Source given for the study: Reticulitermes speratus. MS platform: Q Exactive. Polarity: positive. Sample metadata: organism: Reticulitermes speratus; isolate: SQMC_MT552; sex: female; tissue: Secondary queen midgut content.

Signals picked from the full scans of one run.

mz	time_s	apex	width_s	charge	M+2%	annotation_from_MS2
228.196	1246	2.3e7	12	1	1	C13H26NO2+
244.191	1246	1.2e7	12	1	1	C13H26NO3+
424.282	1246	7.8e6	12	1	7
431.384	1246	5.5e6	12	1	4
408.308	1246	5.4e6	12	1	4
771.647	1246	3.6e6	8	1	12
226.180	1246	2.6e6	12	1	2
271.227	1246	1.9e6	12	1	-
386.327	1246	1.9e6	12	1	-
793.629	1246	9.1e5	10	1	-
270.243	1246	7.8e5	12	1	-	C16H32NO2+
403.353	1246	5.3e5	10	1	-
417.369	1246	4.5e5	12	1	-
259.190	1246	4.3e5	18	1	-
269.211	1246	3.9e5	12	-	-	C16H29O3+
227.212	1246	3.9e5	12	1	-	C13H27N2O+
245.175	1246	3.7e5	10	-	-
368.316	1246	3.4e5	12	1	-	C22H42NO3+
266.173	1246	3.3e5	12	-	-
242.212	1246	3.2e5	12	-	-
227.164	1246	2.4e5	12	-	-
809.602	1246	2.3e5	8	-	-
229.180	1246	2.3e5	12	-	-
266.152	1248	3.0e5	14	-	-
423.275	1248	1.6e5	20	2	-
334.310	1263	1.8e5	13	1	-	C22H40NO+
471.301	1284	2.6e5	12	1	-
490.332	1284	1.8e5	10	1	-
447.326	1284	1.7e5	12	1	-
284.295	1290	6.4e5	25	1	2
595.505	1319	2.1e5	12	1	-
310.310	1324	1.6e6	12	1	3
456.290	1329	1.9e5	11	1	-
902.396	1339	5.6e6	10	1	18
885.368	1339	1.7e6	10	1	18
923.325	1339	1.1e6	11	1	23
907.351	1339	7.8e5	11	1	20
930.427	1339	3.4e5	9	1	-
391.284	1365	6.0e6	35	1	4
429.240	1367	1.1e6	27	1	6
413.266	1367	9.1e5	27	1	5
436.342	1369	4.0e5	12	1	-
595.505	1377	2.0e5	10	1	-
379.014	1379	5.1e5	7	1	-
573.900	1379	3.7e5	7	-	-
256.087	1379	1.5e5	9	-	-
336.326	1389	2.7e6	11	1	3
319.299	1389	1.5e5	11	1	-
452.313	1392	1.8e5	10	1	-
256.227	1394	6.8e5	10	1	-
371.316	1396	3.2e5	14	1	-
388.342	1396	1.6e5	14	1	-	C22H42O4 [M+NH4]+
336.326	1428	1.7e5	15	1	-
452.313	1457	2.7e5	10	1	-
256.227	1459	7.8e5	10	1	-
272.222	1459	2.5e5	12	1	-	C15H30NO3+
436.341	1459	2.0e5	12	1	-
459.416	1459	1.8e5	8	1	-
702.214	1464	1.6e5	12	1	46
491.457	1474	6.8e5	10	1	5	C31H59N2O2+
638.338	1504	2.4e5	10	1	-
710.455	1528	3.3e5	11	1	14
312.326	1537	2.0e5	10	1	-
464.374	1537	1.5e5	44	1	-
419.316	1538	2.7e6	59	1	5
488.395	1538	1.9e6	19	1	5
457.272	1538	6.5e5	38	1	-
441.298	1538	4.6e5	67	1	4
509.324	1538	3.3e5	19	1	-
518.363	1538	2.5e5	12	1	-
493.350	1538	2.3e5	21	1	-
327.253	1538	1.8e5	19	1	-
499.332	1541	3.1e5	12	1	-
475.358	1541	1.7e5	14	1	-
491.457	1549	4.3e5	12	1	-
338.342	1553	9.9e7	12	1	3
355.368	1553	3.0e6	12	1	3
497.316	1553	4.6e5	12	1	-
467.301	1553	4.6e5	51	2	-
451.426	1553	2.5e5	12	-	-
490.282	1553	2.4e5	12	-	-
511.369	1553	2.4e5	10	-	-
482.352	1553	2.3e5	12	1	-
303.305	1553	1.7e5	12	-	-
383.400	1553	1.5e5	10	-	-
506.256	1553	1.5e5	10	-	-
675.677	1554	2.6e7	10	1	13
321.315	1554	1.1e6	12	1	-	C22H41O+
360.323	1554	8.1e5	10	1	-
422.294	1554	5.1e5	12	1	-
489.315	1554	5.0e5	18	2	-
376.298	1554	4.5e5	14	1	-
445.288	1554	3.3e5	27	2	-
438.266	1554	2.8e5	10	-	-
338.315	1554	2.0e5	10	-	-
437.270	1554	1.6e5	12	-	-
282.279	1554	1.4e5	10	-	-
338.408	1556	2.0e5	12	-	-
492.441	1575	3.5e5	11	1	6
682.526	1577	1.6e5	46	1	-
338.342	1595	7.0e5	14	1	3
547.520	1633	2.9e5	11	1	-
433.331	1636	2.3e5	59	1	-
492.441	1651	1.5e5	10	1	-
801.553	1676	5.7e5	11	1	16
822.483	1676	2.7e5	11	1	26
677.433	1704	1.2e7	11	1	11
694.460	1704	1.0e7	11	1	11
715.389	1704	2.4e6	11	1	18
699.415	1704	1.6e6	11	1	12
722.491	1706	1.0e6	11	1	12
465.334	1740	1.4e6	14	1	7
449.360	1740	1.2e6	15	1	5
472.436	1740	3.5e5	15	1	-
444.405	1742	6.3e6	14	1	4	C26H54NO4+
427.378	1742	4.2e6	14	1	4	C26H51O4+
462.147	1749	3.2e6	13	1	22
445.120	1752	5.5e5	13	1	19
340.357	1753	1.0e6	11	1	-
447.347	1753	2.5e5	11	1	-
366.373	1757	1.7e6	10	1	3
675.544	1764	1.8e5	13	1	7	SM 32:1;O2, C37H75N2O6P [M+H]+
886.401	1774	2.6e6	11	1	19
869.373	1774	1.4e6	11	1	17
907.330	1774	1.4e6	11	1	22
891.356	1774	7.9e5	11	1	16
914.432	1774	2.2e5	9	1	19
416.389	1792	3.3e5	11	1	-	C28H50NO+
531.408	1822	2.1e5	10	1	-
630.494	1828	1.3e5	13	1	-
730.539	1835	3.1e5	17	1	12	PC 32:2, C40H76NO8P [M+H]+
573.900	1840	1.4e5	9	-	-
902.577	1863	2.3e5	11	1	13
644.510	1863	1.5e5	12	1	-	C36H70NO8+
701.560	1871	4.3e5	13	1	14	SM 34:2;O2, C39H77N2O6P [M+H]+
878.576	1873	7.9e5	11	1	15	PI 36:3, C45H81O13P [M+NH4]+
883.532	1873	2.2e5	11	1	19
899.503	1873	1.4e5	11	1	22
834.586	1877	4.0e5	19	1	13
756.554	1877	3.0e5	25	1	12	PC 34:3, C42H78NO8P [M+H]+
661.528	1897	1.6e5	35	1	17
643.518	1904	1.8e5	18	-	-
782.570	1906	8.6e5	15	1	12
573.900	1906	1.9e5	8	-	-
792.539	1910	2.9e5	20	1	15
834.586	1917	4.1e5	20	1	15
706.538	1922	1.9e5	16	1	14	PC 30:0, C38H76NO8P [M+H]+
536.166	1928	1.6e7	11	1	33
703.575	1929	1.1e6	14	1	10
740.523	1938	3.9e5	10	1	13	PE 36:4, C41H74NO8P [M+H]+
732.555	1943	1.6e6	22	1	11
510.488	1945	1.8e5	9	1	-
792.539	1947	3.5e5	18	1	13
690.507	1954	2.7e5	12	1	8
645.534	1961	5.9e5	30	1	-
880.592	1967	5.4e5	13	1	18	PI 36:2, C45H83O13P [M+NH4]+
413.378	1969	2.9e5	13	1	-
885.547	1969	1.9e5	13	1	-
690.507	1978	7.1e5	12	1	10
698.521	1978	1.9e5	11	1	12
717.591	1978	1.8e5	21	1	15	SM 35:1;O2, C40H81N2O6P [M+H]+
712.489	1978	1.4e5	10	1	-
904.593	1982	2.5e5	11	1	12
758.570	1984	3.6e6	21	1	13	PC 34:2, C42H80NO8P [M+H]+
780.552	1984	1.7e5	22	1	-
796.526	1984	1.4e5	17	1	14
740.545	1986	2.8e5	12	1	24
668.619	1986	1.4e5	15	1	-	C41H82NO5+
702.589	1988	5.6e5	12	1	13
724.570	1988	3.7e5	12	1	10
746.570	1990	6.9e5	20	1	12
880.592	1990	6.7e5	12	1	14	PI 36:2, C45H83O13P [M+NH4]+
885.547	1990	2.0e5	12	1	13	C45H83O13P [M+Na]+
901.520	1990	1.6e5	9	1	-
808.586	1994	4.5e5	16	1	-
547.400	2002	2.1e5	13	1	-
822.542	2004	5.1e5	13	1	15
868.538	2004	1.5e5	13	-	-
784.586	2006	1.4e7	13	1	13
806.568	2006	7.9e5	13	1	-
810.600	2008	2.0e5	14	1	-
595.491	2008	1.4e5	10	-	-
788.545	2014	1.4e5	73	1	-	PS 36:2, C42H78NO10P [M+H]+
738.505	2016	1.4e5	12	1	-
716.523	2018	5.7e5	16	1	13	C39H75NO8P+
554.515	2022	1.8e5	12	1	-
704.523	2022	1.7e5	16	1	14
729.591	2024	6.8e5	27	1	-	SM 36:2;O2, C41H81N2O6P [M+H]+
766.539	2026	3.2e5	11	1	-	PE 38:5, C43H76NO8P [M+H]+
484.452	2026	1.8e5	11	1	-	C33H58NO+
772.586	2036	6.2e5	24	1	14	C43H83NO8P+
826.492	2036	1.7e5	12	1	-
742.539	2038	8.1e6	12	1	12	PE 36:3, C41H76NO8P [M+H]+
764.521	2038	1.4e6	12	1	-	C41H76NO8P [M+Na]+
780.495	2038	9.9e5	12	1	17
802.477	2038	3.0e5	12	1	17
786.502	2038	2.7e5	12	1	-
518.494	2040	4.6e5	10	1	-
574.460	2040	1.6e5	10	1	-
558.486	2040	1.4e5	10	1	-
